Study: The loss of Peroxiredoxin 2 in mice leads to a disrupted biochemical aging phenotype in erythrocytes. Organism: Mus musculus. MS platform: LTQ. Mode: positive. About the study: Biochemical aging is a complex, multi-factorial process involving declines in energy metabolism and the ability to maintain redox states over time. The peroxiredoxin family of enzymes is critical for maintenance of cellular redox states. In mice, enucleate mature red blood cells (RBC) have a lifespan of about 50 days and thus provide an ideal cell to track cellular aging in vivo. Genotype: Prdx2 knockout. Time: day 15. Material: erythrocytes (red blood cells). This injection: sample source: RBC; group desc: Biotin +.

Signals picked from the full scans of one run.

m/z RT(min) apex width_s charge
454.9 3.17 7.5e5 2 1
239.1 3.17 5.7e5 2 1
449.5 3.17 2.6e5 2 -
217.1 3.18 3.1e6 2 1
275.9 3.18 8.7e4 3 1
442.0 3.25 1.2e5 2 1
327.1 3.26 3.0e5 2 1
151.1 3.40 1.6e6 2 1
150.2 3.41 1.7e5 3 -
173.0 3.41 1.0e5 4 -
394.4 3.44 9.6e4 5 -
448.1 3.54 7.3e4 2 -
240.0 3.54 7.0e4 3 -
446.9 3.54 6.9e4 3 -
425.2 3.54 6.8e4 3 -
166.1 3.54 6.6e4 23 -
198.0 3.55 1.2e7 2 -
199.0 3.55 3.7e6 2 1
182.1 3.55 1.5e6 2 1
204.1 3.55 5.7e5 2 1
377.5 3.55 1.7e5 2 1
382.8 3.55 1.5e5 2 -
360.7 3.55 1.3e5 2 -
383.9 3.55 7.6e4 2 1
361.8 3.55 7.0e4 1 1
181.1 3.56 4.8e6 2 -
203.1 3.56 1.8e6 2 -
135.1 3.56 7.9e5 3 -
180.2 3.56 7.8e5 2 -
136.2 3.56 1.9e5 4 1
360.6 3.56 1.3e5 4 -
579.0 3.56 9.2e4 2 -
415.1 3.56 8.4e4 2 1
445.9 3.56 1.4e5 2 -
179.2 3.56 9.3e4 3 -
423.2 3.56 7.3e4 3 -
202.1 3.57 2.0e5 2 -
464.0 3.57 1.0e5 4 1
445.0 3.57 6.4e4 3 -
124.1 3.63 6.7e4 38 -
173.0 3.64 1.3e5 4 -
463.9 3.65 9.0e4 2 1
411.2 3.68 7.8e4 8 -
316.0 3.77 1.3e5 2 1
394.4 3.78 9.0e4 2 -
150.1 3.79 2.9e5 3 -
361.1 3.90 9.9e4 2 1
206.1 3.92 8.7e4 2 -
288.2 3.94 9.0e4 2 1
318.9 3.95 8.6e4 2 -
301.1 3.95 6.2e4 2 -
394.4 4.02 1.0e5 6 -
212.0 4.18 1.4e6 2 1
195.2 4.18 2.8e5 2 -
195.9 4.18 1.4e5 37 -
217.1 4.18 1.3e5 2 -
254.0 4.18 6.5e4 2 -
278.2 4.21 1.0e7 2 1
590.9 4.21 7.3e4 2 1
394.5 4.41 6.9e4 3 -
426.1 4.46 6.4e4 2 1
149.0 4.47 6.7e4 76 -
226.0 4.57 1.1e6 2 -
227.0 4.57 3.3e5 2 1
209.1 4.57 1.6e5 2 -
231.1 4.57 1.1e5 2 -
268.0 4.57 7.6e4 2 -
210.1 4.57 6.4e4 2 -
390.0 4.59 1.4e5 2 -
389.1 4.59 1.1e5 2 -
391.1 4.59 8.1e4 2 1
388.2 4.59 6.6e4 2 -
514.1 4.60 1.7e5 2 1
332.0 4.62 1.7e5 2 -
336.3 4.62 1.0e5 4 -
315.1 4.62 9.8e4 2 -
330.1 4.62 8.6e4 2 -
333.0 4.62 7.1e4 2 1
331.0 4.63 3.4e5 2 -
314.1 4.63 1.5e5 2 -
268.2 4.63 1.0e5 2 -
336.2 4.63 8.4e4 2 -
615.2 4.65 3.2e5 2 1
223.0 4.68 3.3e5 2 1
585.5 4.73 1.2e5 2 -
727.1 4.73 7.2e4 2 -
594.1 4.73 9.8e4 2 -
738.2 4.73 6.7e4 2 1
602.9 4.74 1.5e5 2 1
595.0 4.74 1.0e5 2 1
611.8 4.75 2.2e5 2 1
484.2 4.75 8.2e4 2 1
749.2 4.75 6.7e4 2 1
604.9 4.75 6.6e4 2 1
760.2 4.75 7.2e4 2 1
620.6 4.76 2.0e5 2 1
771.2 4.76 1.1e5 2 1
626.0 4.76 8.9e4 2 1
629.4 4.77 2.5e5 2 -
639.2 4.77 2.2e5 2 1
630.3 4.77 1.9e5 2 1
635.0 4.77 1.0e5 2 -
793.2 4.77 9.6e4 2 -
638.3 4.77 2.5e5 2 -
655.9 4.78 4.2e5 1 -
647.0 4.78 3.7e5 2 1
815.1 4.78 1.3e5 2 -
804.2 4.78 1.3e5 3 1
643.4 4.78 1.1e5 2 1
188.1 4.78 7.3e4 2 -
542.2 4.78 6.9e4 2 -
664.6 4.79 3.3e5 2 1
652.4 4.79 1.3e5 2 -
826.2 4.79 1.2e5 2 1
657.8 4.79 1.0e5 2 -
158.2 4.79 9.9e4 2 -
171.2 4.79 9.2e4 3 -
550.4 4.79 8.7e4 2 -
673.5 4.79 2.9e5 2 -
564.3 4.79 2.4e5 2 1
556.9 4.79 1.7e5 2 -
666.5 4.79 1.5e5 2 -
565.2 4.79 1.5e5 1 1
670.1 4.79 1.4e5 2 -
661.2 4.79 1.4e5 2 -
557.8 4.79 1.3e5 2 1
828.5 4.79 6.5e4 2 -
571.7 4.80 2.9e5 2 -
682.3 4.80 2.9e5 2 1
674.4 4.80 2.1e5 2 -
675.6 4.80 1.6e5 2 -
678.8 4.80 1.5e5 2 -
244.2 4.80 1.1e5 2 -
837.3 4.80 1.1e5 2 1
671.9 4.80 9.0e4 2 -
668.5 4.80 6.8e4 1 -
561.6 4.80 6.5e4 3 -
691.1 4.81 3.2e5 2 1
699.9 4.81 3.1e5 1 -
586.3 4.81 2.6e5 2 -
578.9 4.81 2.4e5 2 -
693.0 4.81 2.4e5 2 1
579.7 4.81 2.2e5 2 -
684.2 4.81 1.8e5 2 1
859.3 4.81 1.4e5 2 1
580.5 4.81 1.4e5 2 1
573.0 4.81 1.4e5 2 -
696.2 4.81 1.4e5 2 -
256.0 4.81 1.4e5 2 1
687.6 4.81 1.2e5 2 -
689.6 4.81 1.1e5 2 -
576.2 4.81 1.0e5 2 1
686.0 4.81 9.6e4 2 -
680.9 4.81 7.5e4 2 -
861.8 4.81 7.5e4 2 1
584.4 4.81 7.0e4 2 -
568.7 4.81 6.4e4 2 -
677.3 4.81 6.4e4 2 -
616.3 4.81 9.5e5 2 1
594.5 4.81 3.9e5 2 1
587.1 4.81 3.1e5 2 1
709.6 4.81 2.9e5 2 1
700.8 4.81 2.7e5 2 -
701.8 4.81 2.2e5 2 1
705.1 4.81 1.6e5 1 -
870.1 4.81 1.1e5 1 -
583.6 4.81 1.1e5 2 -
590.5 4.81 1.1e5 2 -
686.2 4.81 8.2e4 5 -
585.5 4.81 7.9e4 2 -
698.3 4.81 7.7e4 2 -
593.7 4.82 3.5e5 3 -
717.5 4.82 3.3e5 2 -
601.0 4.82 2.8e5 2 -
718.4 4.82 2.6e5 2 -
598.3 4.82 1.8e5 2 -
602.6 4.82 1.6e5 2 1
714.0 4.82 1.4e5 2 -
591.1 4.82 1.3e5 2 1
892.2 4.82 1.2e5 2 -
448.1 4.82 1.0e5 2 1
703.7 4.82 9.7e4 2 -
707.1 4.82 9.4e4 2 -
720.9 4.82 9.4e4 2 -
903.3 4.82 9.3e4 2 1
715.9 4.82 7.2e4 2 -
615.6 4.83 3.7e5 2 -
726.3 4.83 3.4e5 2 1
608.3 4.83 3.3e5 2 -
743.9 4.83 3.1e5 2 -
735.0 4.83 2.9e5 2 -
609.1 4.83 2.8e5 2 1
722.8 4.83 1.7e5 2 -
605.5 4.83 1.5e5 2 -
612.8 4.83 1.1e5 2 -
606.9 4.83 1.1e5 2 -
620.6 4.83 1.0e5 2 1
614.3 4.83 9.8e4 2 -
720.0 4.83 7.5e4 2 -
914.2 4.83 6.9e4 2 -
